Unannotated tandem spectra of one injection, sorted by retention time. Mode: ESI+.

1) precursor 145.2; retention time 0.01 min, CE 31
mz <- c(85.2, 86.1, 99.1, 103.1, 127.1)
intensity <- c(100, 7, 6, 5, 55)

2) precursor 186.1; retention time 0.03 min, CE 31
mz <- c(77.2, 95.1, 104.1, 110.1, 120.1, 123.1, 139.1, 140.1, 143.0, 157.1, 167.1, 168.3, 169.1, 170.0)
intensity <- c(7, 8, 10, 33, 12, 7, 8, 7, 17, 11, 45, 28, 32, 100)

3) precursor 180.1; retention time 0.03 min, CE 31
mz <- c(121.2, 123.2, 132.1, 133.1, 134.2, 135.2, 138.2, 145.0, 150.9, 152.2, 153.2, 161.1, 162.1, 163.1)
intensity <- c(4, 5, 8, 65, 87, 21, 21, 6, 15, 29, 5, 15, 45, 100)

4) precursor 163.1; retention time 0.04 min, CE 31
mz <- c(89.1, 101.0, 107.2, 117.1, 118.0, 119.0, 131.1, 132.0, 134.0, 135.1, 144.1, 145.1, 145.9, 147.1)
intensity <- c(28, 8, 100, 21, 4, 5, 7, 14, 9, 5, 8, 22, 17, 5)

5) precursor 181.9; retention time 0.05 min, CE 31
mz <- c(123.2, 133.1, 134.2, 135.1, 136.1, 138.1, 139.2, 153.1, 154.2, 161.1, 162.0, 163.1, 164.0, 165.1)
intensity <- c(3, 59, 100, 45, 7, 10, 3, 4, 11, 3, 3, 10, 28, 4)

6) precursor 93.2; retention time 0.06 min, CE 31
mz <- c(57.2, 75.1)
intensity <- c(12, 100)

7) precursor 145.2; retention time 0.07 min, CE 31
mz <- c(85.1, 86.2, 99.1, 103.1, 127.2)
intensity <- c(100, 6, 5, 5, 54)

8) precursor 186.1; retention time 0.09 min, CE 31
mz <- c(95.1, 104.1, 110.1, 111.1, 120.1, 123.1, 139.1, 140.1, 142.9, 157.1, 167.1, 168.2, 169.1, 170.1)
intensity <- c(8, 11, 35, 6, 14, 8, 11, 7, 16, 13, 44, 30, 41, 100)

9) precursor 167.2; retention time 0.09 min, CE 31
mz <- c(105.1, 107.1, 120.2, 121.1, 122.1, 123.1, 124.1, 125.2, 138.0, 139.1, 140.2, 148.3, 149.1, 150.1)
intensity <- c(10, 15, 50, 100, 9, 18, 10, 15, 19, 45, 12, 14, 73, 21)

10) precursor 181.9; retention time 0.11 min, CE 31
mz <- c(123.2, 133.2, 134.2, 135.1, 136.2, 138.1, 139.2, 153.2, 154.1, 160.9, 162.0, 163.2, 164.1, 165.1)
intensity <- c(2, 45, 100, 40, 5, 11, 3, 5, 13, 2, 3, 14, 24, 5)

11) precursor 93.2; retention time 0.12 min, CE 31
mz <- c(57.1, 75.2)
intensity <- c(10, 100)

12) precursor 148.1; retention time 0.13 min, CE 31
mz <- c(85.1, 88.2, 101.1, 102.2, 105.1, 121.2, 129.1, 130.0, 131.1)
intensity <- c(3, 5, 12, 48, 2, 3, 50, 100, 7)

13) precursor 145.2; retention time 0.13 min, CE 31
mz <- c(85.2, 86.1, 99.1, 103.2, 127.1)
intensity <- c(100, 6, 6, 5, 56)

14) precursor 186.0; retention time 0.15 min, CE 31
mz <- c(77.1, 95.0, 104.1, 110.1, 120.1, 123.2, 139.1, 140.2, 143.0, 157.2, 167.1, 168.2, 169.1, 170.1)
intensity <- c(7, 10, 10, 45, 11, 8, 12, 6, 18, 15, 64, 36, 42, 100)

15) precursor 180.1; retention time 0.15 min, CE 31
mz <- c(105.1, 132.1, 133.1, 134.2, 135.2, 137.2, 138.1, 151.1, 152.1, 153.1, 161.1, 162.0, 163.1, 164.2)
intensity <- c(4, 4, 54, 59, 15, 4, 15, 13, 31, 4, 15, 47, 100, 4)

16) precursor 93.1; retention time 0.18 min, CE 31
mz <- c(57.2, 75.1)
intensity <- c(11, 100)

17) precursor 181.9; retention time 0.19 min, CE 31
mz <- c(105.2, 123.1, 133.1, 134.1, 135.1, 136.2, 138.2, 139.2, 153.2, 154.2, 162.1, 163.2, 164.1, 165.2)
intensity <- c(3, 2, 45, 100, 43, 8, 11, 2, 4, 10, 4, 14, 21, 3)

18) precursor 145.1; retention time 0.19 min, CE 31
mz <- c(85.1, 86.1, 99.1, 103.2, 127.1)
intensity <- c(100, 6, 5, 5, 50)

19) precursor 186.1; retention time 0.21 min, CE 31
mz <- c(77.1, 95.1, 104.1, 110.1, 120.1, 123.2, 139.1, 140.1, 143.0, 157.1, 167.1, 168.2, 169.1, 170.1)
intensity <- c(7, 9, 10, 47, 13, 8, 11, 7, 17, 15, 58, 30, 40, 100)

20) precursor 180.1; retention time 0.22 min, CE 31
mz <- c(132.5, 133.2, 134.1, 135.1, 137.1, 138.2, 145.1, 151.1, 152.1, 153.1, 161.0, 162.1, 163.1, 164.2)
intensity <- c(9, 64, 89, 24, 4, 19, 5, 9, 26, 5, 11, 49, 100, 5)

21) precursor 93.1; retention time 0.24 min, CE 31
mz <- c(57.2, 75.1)
intensity <- c(10, 100)

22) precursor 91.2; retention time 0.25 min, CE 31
mz <- c(73.1)
intensity <- c(100)

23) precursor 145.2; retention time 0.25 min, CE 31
mz <- c(85.1, 86.2, 99.1, 103.2, 127.1)
intensity <- c(100, 6, 5, 4, 54)

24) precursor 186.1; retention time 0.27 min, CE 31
mz <- c(77.1, 95.0, 104.2, 110.1, 120.0, 123.1, 139.1, 140.2, 142.9, 157.2, 167.1, 168.2, 169.0, 170.0)
intensity <- c(6, 10, 9, 29, 12, 9, 7, 5, 17, 12, 41, 21, 35, 100)

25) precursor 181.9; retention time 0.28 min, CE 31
mz <- c(105.1, 121.1, 133.1, 134.1, 135.1, 136.1, 138.2, 153.1, 154.2, 162.0, 163.1, 164.0, 165.1)
intensity <- c(2, 2, 46, 100, 42, 5, 11, 4, 11, 3, 11, 24, 4)

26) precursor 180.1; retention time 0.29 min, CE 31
mz <- c(123.1, 132.3, 133.1, 134.2, 135.2, 137.2, 138.1, 145.1, 151.0, 152.1, 161.3, 162.1, 163.1, 164.2)
intensity <- c(4, 8, 52, 65, 18, 3, 17, 4, 14, 29, 18, 41, 100, 4)

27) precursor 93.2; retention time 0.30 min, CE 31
mz <- c(57.2, 75.1)
intensity <- c(7, 100)

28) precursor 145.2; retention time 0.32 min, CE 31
mz <- c(85.1, 86.1, 99.1, 103.2, 127.1)
intensity <- c(100, 6, 5, 5, 52)

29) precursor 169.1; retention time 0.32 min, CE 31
mz <- c(107.2, 109.2, 122.1, 123.1, 125.0, 126.1, 127.1, 140.2, 141.2, 150.3, 151.1, 152.1)
intensity <- c(8, 9, 2, 15, 2, 3, 2, 7, 54, 16, 100, 5)

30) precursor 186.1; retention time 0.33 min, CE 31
mz <- c(77.2, 95.1, 104.1, 110.2, 120.1, 123.2, 139.2, 143.0, 151.1, 157.2, 167.1, 168.2, 169.0, 170.1)
intensity <- c(6, 11, 10, 32, 10, 6, 11, 18, 6, 10, 43, 24, 35, 100)

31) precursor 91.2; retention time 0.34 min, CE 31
mz <- c(73.2)
intensity <- c(100)

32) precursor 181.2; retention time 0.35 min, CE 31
mz <- c(123.2, 133.1, 134.1, 135.2, 136.2, 138.2, 139.2, 149.0, 152.1, 153.1, 154.1, 162.1, 163.1, 164.1)
intensity <- c(3, 59, 100, 43, 4, 12, 2, 3, 8, 5, 6, 6, 19, 10)

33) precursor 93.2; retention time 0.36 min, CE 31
mz <- c(57.2, 75.2)
intensity <- c(8, 100)

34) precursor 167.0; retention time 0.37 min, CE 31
mz <- c(105.2, 107.2, 120.1, 121.2, 122.2, 123.1, 124.1, 125.2, 135.1, 138.1, 139.1, 148.0, 149.1, 150.1)
intensity <- c(14, 11, 74, 100, 8, 17, 12, 9, 10, 28, 45, 26, 88, 8)

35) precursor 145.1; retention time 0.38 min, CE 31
mz <- c(85.1, 86.2, 99.2, 103.1, 127.1)
intensity <- c(100, 6, 5, 4, 51)

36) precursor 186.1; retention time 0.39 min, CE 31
mz <- c(77.1, 95.1, 104.1, 110.2, 120.1, 123.1, 139.2, 140.1, 142.9, 157.1, 167.1, 168.3, 169.1, 170.1)
intensity <- c(7, 7, 9, 31, 10, 8, 6, 7, 17, 11, 41, 25, 39, 100)

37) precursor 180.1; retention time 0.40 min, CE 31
mz <- c(105.0, 123.2, 132.3, 133.1, 134.2, 135.2, 138.2, 145.1, 151.0, 152.2, 161.2, 162.1, 163.1, 164.1)
intensity <- c(4, 5, 7, 56, 75, 21, 22, 5, 14, 31, 17, 52, 100, 5)

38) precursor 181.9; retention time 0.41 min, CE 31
mz <- c(105.2, 133.1, 134.1, 135.1, 136.1, 138.2, 139.1, 153.0, 154.2, 162.0, 163.2, 164.1, 165.0)
intensity <- c(3, 51, 100, 44, 7, 14, 3, 5, 8, 3, 15, 24, 3)

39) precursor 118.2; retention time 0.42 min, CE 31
mz <- c(58.1, 59.2, 71.3, 72.2, 73.1, 75.2, 76.1, 86.2, 90.2, 91.2, 99.2, 100.1, 101.0, 118.1)
intensity <- c(4, 3, 6, 100, 3, 4, 4, 4, 12, 2, 6, 32, 13, 8)

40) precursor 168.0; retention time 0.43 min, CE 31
mz <- c(105.1, 107.1, 109.1, 121.2, 122.2, 123.2, 125.1, 126.1, 134.9, 139.1, 140.1, 149.1, 150.1, 151.2)
intensity <- c(8, 11, 5, 43, 23, 15, 13, 6, 7, 28, 27, 63, 100, 30)

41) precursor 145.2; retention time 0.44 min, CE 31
mz <- c(85.2, 86.1, 99.1, 103.2, 127.1)
intensity <- c(100, 7, 4, 4, 52)

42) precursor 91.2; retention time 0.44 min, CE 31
mz <- c(73.1, 75.1)
intensity <- c(100, 3)

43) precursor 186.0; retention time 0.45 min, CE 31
mz <- c(77.1, 95.1, 104.1, 110.1, 120.1, 123.2, 139.1, 142.9, 151.2, 157.1, 167.1, 168.2, 169.2, 170.1)
intensity <- c(7, 9, 10, 35, 12, 9, 11, 19, 9, 11, 51, 28, 38, 100)

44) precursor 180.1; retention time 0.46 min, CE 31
mz <- c(132.1, 133.1, 134.1, 135.2, 137.1, 138.2, 145.0, 151.0, 152.1, 153.1, 161.2, 162.1, 163.1, 164.1)
intensity <- c(8, 64, 77, 18, 4, 22, 5, 16, 30, 4, 17, 55, 100, 4)

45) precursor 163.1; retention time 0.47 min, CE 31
mz <- c(89.1, 101.0, 107.1, 117.1, 118.1, 119.1, 127.0, 131.2, 132.0, 134.0, 144.2, 145.1, 146.0, 147.2)
intensity <- c(31, 7, 100, 16, 6, 4, 4, 8, 22, 14, 6, 19, 12, 5)

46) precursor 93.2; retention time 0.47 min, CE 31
mz <- c(57.2, 75.2, 85.2)
intensity <- c(11, 100, 3)

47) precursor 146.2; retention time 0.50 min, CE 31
mz <- c(58.2, 72.1, 75.2, 85.1, 86.1, 112.1, 127.1, 128.1, 129.1, 136.8)
intensity <- c(3, 46, 23, 17, 4, 12, 9, 3, 100, 5)

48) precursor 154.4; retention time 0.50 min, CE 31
mz <- c(95.2, 96.2, 99.2, 108.1, 109.2, 110.1, 112.2, 122.1, 126.2, 127.2, 136.0, 137.1, 138.1, 145.6)
intensity <- c(4, 5, 4, 10, 16, 14, 6, 4, 14, 8, 100, 46, 4, 6)

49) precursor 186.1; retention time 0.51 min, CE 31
mz <- c(77.1, 95.1, 104.2, 110.1, 120.1, 123.1, 139.2, 142.9, 151.1, 157.1, 167.1, 168.2, 169.1, 170.1)
intensity <- c(5, 9, 9, 33, 10, 6, 6, 18, 5, 10, 37, 23, 29, 100)

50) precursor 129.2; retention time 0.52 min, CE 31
mz <- c(72.1, 83.2, 84.2, 110.4, 111.1, 112.1)
intensity <- c(3, 3, 8, 2, 11, 100)

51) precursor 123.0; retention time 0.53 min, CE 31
mz <- c(57.1, 67.2, 76.1, 79.1, 81.1, 93.3, 94.1, 95.1, 100.1, 103.6, 104.3, 105.1, 114.6, 123.3)
intensity <- c(21, 8, 3, 21, 100, 3, 10, 56, 7, 4, 8, 42, 16, 6)

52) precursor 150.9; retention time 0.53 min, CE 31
mz <- c(93.2, 107.2, 109.2, 123.1, 132.2, 133.0)
intensity <- c(2, 17, 10, 10, 15, 100)

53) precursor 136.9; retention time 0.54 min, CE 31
mz <- c(81.1, 91.0, 93.1, 94.1, 95.1, 100.1, 107.1, 108.2, 109.2, 117.0, 118.0, 119.1, 127.9, 137.1)
intensity <- c(13, 6, 16, 5, 24, 6, 5, 19, 21, 6, 100, 39, 5, 8)

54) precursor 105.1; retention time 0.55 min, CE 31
mz <- c(87.2)
intensity <- c(100)

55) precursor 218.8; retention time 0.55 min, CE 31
mz <- c(200.9, 218.8)
intensity <- c(100, 5)

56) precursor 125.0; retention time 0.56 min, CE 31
mz <- c(69.1, 81.2, 84.3, 85.1, 93.0, 95.1, 96.3, 97.2, 98.2, 101.7, 103.0, 106.2, 107.0, 115.2)
intensity <- c(5, 9, 12, 30, 4, 6, 7, 13, 11, 6, 5, 6, 9, 100)

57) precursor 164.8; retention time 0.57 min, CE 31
mz <- c(108.1, 117.2, 118.1, 119.1, 121.1, 123.1, 131.1, 132.1, 133.1, 134.0, 136.1, 137.1, 146.0, 147.0)
intensity <- c(9, 8, 30, 9, 16, 13, 9, 91, 18, 37, 14, 22, 100, 67)

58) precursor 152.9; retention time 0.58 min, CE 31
mz <- c(84.2, 95.2, 107.1, 108.1, 109.2, 110.2, 111.1, 121.1, 124.1, 125.1, 134.0, 135.0, 136.2, 143.7)
intensity <- c(4, 8, 11, 10, 23, 5, 4, 6, 11, 11, 18, 100, 12, 93)

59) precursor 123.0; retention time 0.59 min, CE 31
mz <- c(57.3, 67.2, 76.2, 79.1, 81.2, 94.0, 95.1, 99.7, 103.1, 104.1, 105.2, 106.2, 107.2, 123.1)
intensity <- c(5, 18, 4, 34, 100, 26, 59, 11, 13, 6, 25, 8, 4, 26)

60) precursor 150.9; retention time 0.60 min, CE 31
mz <- c(91.1, 93.0, 105.1, 107.1, 109.2, 122.4, 123.2, 124.2, 132.0, 133.0, 134.1)
intensity <- c(3, 3, 4, 42, 25, 7, 26, 2, 21, 100, 7)

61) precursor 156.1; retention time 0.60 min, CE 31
mz <- c(95.1, 110.1, 111.1)
intensity <- c(2, 100, 3)

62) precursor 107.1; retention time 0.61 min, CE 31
mz <- c(79.2, 88.0, 89.1, 91.1, 107.0)
intensity <- c(13, 10, 100, 4, 25)

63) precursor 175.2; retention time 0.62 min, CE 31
mz <- c(60.2, 70.1, 112.1, 114.2, 116.1, 130.2, 157.2, 158.1, 159.2)
intensity <- c(55, 6, 5, 4, 49, 41, 78, 100, 2)

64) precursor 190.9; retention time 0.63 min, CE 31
mz <- c(123.1)
intensity <- c(100)

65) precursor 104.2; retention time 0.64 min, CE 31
mz <- c(58.3, 60.1, 61.3, 104.2)
intensity <- c(7, 100, 3, 37)

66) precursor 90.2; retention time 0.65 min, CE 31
mz <- c(72.0)
intensity <- c(100)

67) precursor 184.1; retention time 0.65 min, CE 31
mz <- c(60.1, 86.1, 87.2, 125.1, 166.1)
intensity <- c(12, 100, 4, 25, 4)

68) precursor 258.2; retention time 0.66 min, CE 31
mz <- c(104.1)
intensity <- c(100)

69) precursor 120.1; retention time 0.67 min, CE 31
mz <- c(74.1, 102.1)
intensity <- c(93, 100)

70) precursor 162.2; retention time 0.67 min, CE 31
mz <- c(60.1, 61.3, 85.1, 102.1, 103.1, 104.2)
intensity <- c(88, 4, 6, 23, 100, 5)

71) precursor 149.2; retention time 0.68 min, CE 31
mz <- c(102.1, 103.1, 130.1, 131.1)
intensity <- c(19, 2, 100, 12)

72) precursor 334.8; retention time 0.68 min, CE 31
mz <- c(99.0, 148.1, 155.1, 163.1, 172.2, 173.1, 243.1, 261.0, 317.1)
intensity <- c(6, 3, 3, 5, 3, 16, 5, 100, 3)

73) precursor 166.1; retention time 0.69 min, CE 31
mz <- c(56.1, 74.1, 75.1, 102.1, 120.1, 131.0, 147.9, 149.0)
intensity <- c(6, 34, 100, 5, 3, 6, 7, 75)

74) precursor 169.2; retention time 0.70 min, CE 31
mz <- c(56.2, 72.2, 74.1, 75.1, 76.2, 77.1, 78.1, 102.1, 123.1, 134.1, 141.2, 150.1, 151.1, 152.0)
intensity <- c(7, 3, 46, 4, 2, 25, 100, 5, 4, 5, 2, 3, 34, 82)

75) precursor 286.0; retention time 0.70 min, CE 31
mz <- c(268.0)
intensity <- c(100)

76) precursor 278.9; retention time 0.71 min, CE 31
mz <- c(205.0, 221.2, 243.1, 260.4, 261.1)
intensity <- c(4, 12, 6, 17, 100)

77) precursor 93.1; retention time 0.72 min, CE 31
mz <- c(57.2, 75.2)
intensity <- c(8, 100)

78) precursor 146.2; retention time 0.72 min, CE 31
mz <- c(60.1, 85.1, 87.0, 127.1, 128.0)
intensity <- c(100, 10, 77, 8, 2)

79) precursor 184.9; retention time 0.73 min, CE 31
mz <- c(75.1, 93.1)
intensity <- c(4, 100)

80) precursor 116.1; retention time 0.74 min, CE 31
mz <- c(70.1)
intensity <- c(100)

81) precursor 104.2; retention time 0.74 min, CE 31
mz <- c(58.1, 86.1)
intensity <- c(22, 100)

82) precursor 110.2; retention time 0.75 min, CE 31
mz <- c(67.3, 68.3, 82.1, 83.3, 93.2)
intensity <- c(28, 73, 100, 80, 51)

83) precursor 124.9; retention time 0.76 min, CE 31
mz <- c(57.1, 69.1, 81.2, 82.3, 83.2, 84.2, 89.1, 96.3, 97.1, 105.9, 107.1, 108.3, 109.1, 125.3)
intensity <- c(10, 21, 39, 47, 13, 27, 9, 53, 100, 48, 66, 17, 30, 16)

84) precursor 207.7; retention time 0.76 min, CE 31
mz <- c(88.1, 105.1, 109.2, 133.2, 134.1, 147.1, 151.2, 159.1, 161.0, 162.1, 164.2, 179.1, 189.1, 190.1)
intensity <- c(100, 10, 10, 36, 30, 12, 13, 10, 10, 25, 32, 10, 65, 64)

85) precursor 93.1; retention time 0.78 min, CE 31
mz <- c(57.1, 75.2)
intensity <- c(7, 100)

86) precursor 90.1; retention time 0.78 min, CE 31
mz <- c(62.1, 72.1, 73.2)
intensity <- c(3, 100, 6)

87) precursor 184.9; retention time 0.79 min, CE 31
mz <- c(57.1, 75.1, 86.2, 93.1, 110.1, 167.1)
intensity <- c(2, 4, 3, 100, 4, 6)

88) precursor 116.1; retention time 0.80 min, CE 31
mz <- c(70.1)
intensity <- c(100)

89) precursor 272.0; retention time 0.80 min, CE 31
mz <- c(93.1, 254.8)
intensity <- c(6, 100)

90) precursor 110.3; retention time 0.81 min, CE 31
mz <- c(82.1, 83.1, 93.1)
intensity <- c(3, 3, 100)

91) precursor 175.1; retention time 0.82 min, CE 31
mz <- c(70.2, 112.1, 115.1, 129.0, 157.1, 158.1)
intensity <- c(3, 100, 2, 77, 27, 2)

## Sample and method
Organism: Rattus norvegicus
Mass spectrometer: Thermo Q Exactive Orbitrap
Sample: material: brain tissue; method: positive mode, reversed phase C18-PFP; chromatography: Reversed phase; ACE Excel 2 C18-PFP (100 x 2.1mm, 2um)
Study: Cocaine administration and withdrawal
